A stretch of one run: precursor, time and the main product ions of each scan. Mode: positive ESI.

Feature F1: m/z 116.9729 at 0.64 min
TOP, >70%: [115.965 116.968]
HIGH, 30-70%: [116.058 116.105]

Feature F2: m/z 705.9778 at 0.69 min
TOP, >70%: [644.009]
MID, 10-30%: [287.070 394.999 622.020 645.000 666.254 685.976]
LOW, <10%: [79.020 157.015 212.925 214.952 294.948 371.967 384.912 451.271 453.173 472.814 559.651 592.643 599.064 602.026 621.248 630.816 638.832 642.683 646.016 647.641]

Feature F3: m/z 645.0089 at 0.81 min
TOP, >70%: [190.967 470.191 540.830 564.813 568.586 569.407 582.339 611.430 626.632 642.524]
HIGH, 30-70%: [557.905 559.143 615.795]

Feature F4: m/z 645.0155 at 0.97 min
TOP, >70%: [586.407 622.042]
HIGH, 30-70%: [249.862 311.191 311.945 419.190 430.219 443.697 490.409 524.948 556.800 582.023 601.918 605.920 635.185 642.003]

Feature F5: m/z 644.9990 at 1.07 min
TOP, >70%: [540.033 558.423]
HIGH, 30-70%: [206.887 281.854 311.181 417.676 459.974 469.758 491.882 568.302]

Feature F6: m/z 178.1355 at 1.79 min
TOP, >70%: [119.049]
HIGH, 30-70%: [91.054]
MID, 10-30%: [104.008 148.978 153.956]

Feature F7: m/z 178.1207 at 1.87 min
TOP, >70%: [178.124]
MID, 10-30%: [91.051 119.049]
LOW, <10%: [136.055 136.927 149.009 154.936]

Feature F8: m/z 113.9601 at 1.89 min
TOP, >70%: [113.964]
MID, 10-30%: [90.945 100.943]
LOW, <10%: [85.944]

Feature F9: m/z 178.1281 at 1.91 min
TOP, >70%: [119.048 136.928]
HIGH, 30-70%: [158.968]
MID, 10-30%: [84.954 107.947 116.071 116.998 155.973]

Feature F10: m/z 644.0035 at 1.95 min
TOP, >70%: [602.036]
HIGH, 30-70%: [245.941 264.951 347.348 359.801 416.806 537.740 555.750 558.991]
MID, 10-30%: [223.978 492.523 512.215 530.024 603.988]

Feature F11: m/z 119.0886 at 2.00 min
TOP, >70%: [77.001 119.089]

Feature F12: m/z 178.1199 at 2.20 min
TOP, >70%: [178.122]
MID, 10-30%: [91.056 92.056 128.959]
LOW, <10%: [119.050 132.003 136.927 137.968 153.935 172.924]

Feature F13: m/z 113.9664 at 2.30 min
TOP, >70%: [90.946]
HIGH, 30-70%: [100.939]

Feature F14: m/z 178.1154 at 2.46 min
TOP, >70%: [119.046]
HIGH, 30-70%: [89.053 133.877 136.930 140.989]
MID, 10-30%: [149.023]

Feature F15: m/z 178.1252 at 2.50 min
TOP, >70%: [178.123]
MID, 10-30%: [91.053 119.053 155.018 166.022]
LOW, <10%: [114.090 131.999 162.009 162.971 172.954]

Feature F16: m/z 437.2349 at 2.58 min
TOP, >70%: [437.236]
MID, 10-30%: [156.988]
LOW, <10%: [115.053 121.029 158.929 177.163 202.979 210.043 231.059 246.920 274.941 291.914 292.956 345.917 365.864 376.180 388.356 397.825 406.990 407.044 425.805]

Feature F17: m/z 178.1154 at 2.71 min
TOP, >70%: [87.040 119.048 160.100]
HIGH, 30-70%: [91.051 131.002 136.930 149.006 154.942]

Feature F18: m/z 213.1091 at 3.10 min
TOP, >70%: [213.110]
MID, 10-30%: [84.960 115.064 125.989 131.027 131.928 149.938 172.036]
LOW, <10%: [107.083 167.113 172.960 197.133 197.968 210.965]

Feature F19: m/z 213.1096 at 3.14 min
TOP, >70%: [213.109]
LOW, <10%: [119.014 131.929 132.929 135.080 135.125 136.931 151.096 172.876 172.950 181.119 183.907 195.098]

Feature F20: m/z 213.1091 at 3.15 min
TOP, >70%: [213.111]
MID, 10-30%: [143.999 177.168]
LOW, <10%: [84.956 86.094 131.082 131.926 155.036 161.095 162.008 174.026 185.930 186.877 190.964]

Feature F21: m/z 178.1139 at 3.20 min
TOP, >70%: [119.048]
MID, 10-30%: [91.054 136.929 145.969 154.940 164.091 166.989 172.955]

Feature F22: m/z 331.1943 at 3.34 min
TOP, >70%: [139.973 265.091 276.101 311.843 329.193]
HIGH, 30-70%: [112.965 177.006 177.028 177.958 200.981 227.195 245.097 259.054 267.000 268.935 288.909 307.211 308.910 328.704]

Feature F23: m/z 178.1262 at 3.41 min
TOP, >70%: [178.122]
MID, 10-30%: [119.044 128.023]
LOW, <10%: [101.002 140.994 155.974 159.006 159.040]

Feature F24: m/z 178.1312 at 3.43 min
TOP, >70%: [119.050]
HIGH, 30-70%: [111.027 131.003 174.990]
MID, 10-30%: [116.995 134.945 142.999 151.026 154.930 158.896 168.928]

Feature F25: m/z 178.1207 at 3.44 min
TOP, >70%: [178.123]
MID, 10-30%: [119.049]
LOW, <10%: [135.926 172.946]

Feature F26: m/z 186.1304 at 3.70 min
TOP, >70%: [163.114]
HIGH, 30-70%: [145.104]
MID, 10-30%: [104.985 174.924 181.126 186.133]
LOW, <10%: [75.022 89.041 116.966 117.975 125.079 126.098 127.091 127.972 129.070 142.993 159.941 163.912 164.112 177.005]

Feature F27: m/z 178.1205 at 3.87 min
TOP, >70%: [178.123]
MID, 10-30%: [119.050 172.955]
LOW, <10%: [91.055 125.018 136.928 149.011 152.981 154.963]

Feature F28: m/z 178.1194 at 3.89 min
TOP, >70%: [178.122]
HIGH, 30-70%: [119.048]
MID, 10-30%: [115.976]
LOW, <10%: [135.044 143.997]

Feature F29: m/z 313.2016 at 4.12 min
TOP, >70%: [313.201]
MID, 10-30%: [311.211]
LOW, <10%: [108.091 135.006 137.961 171.139 181.014 182.877 186.932 191.970 199.035 202.995 248.902 252.872 271.144 273.107 273.142 278.960 279.229 303.152]

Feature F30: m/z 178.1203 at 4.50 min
TOP, >70%: [178.123]
MID, 10-30%: [119.047]
LOW, <10%: [84.957 129.069]

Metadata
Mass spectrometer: maXis
Study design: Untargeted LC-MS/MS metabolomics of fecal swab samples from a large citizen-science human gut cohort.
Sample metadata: run type: blank
Project: AmericanGut3K dataset
Repository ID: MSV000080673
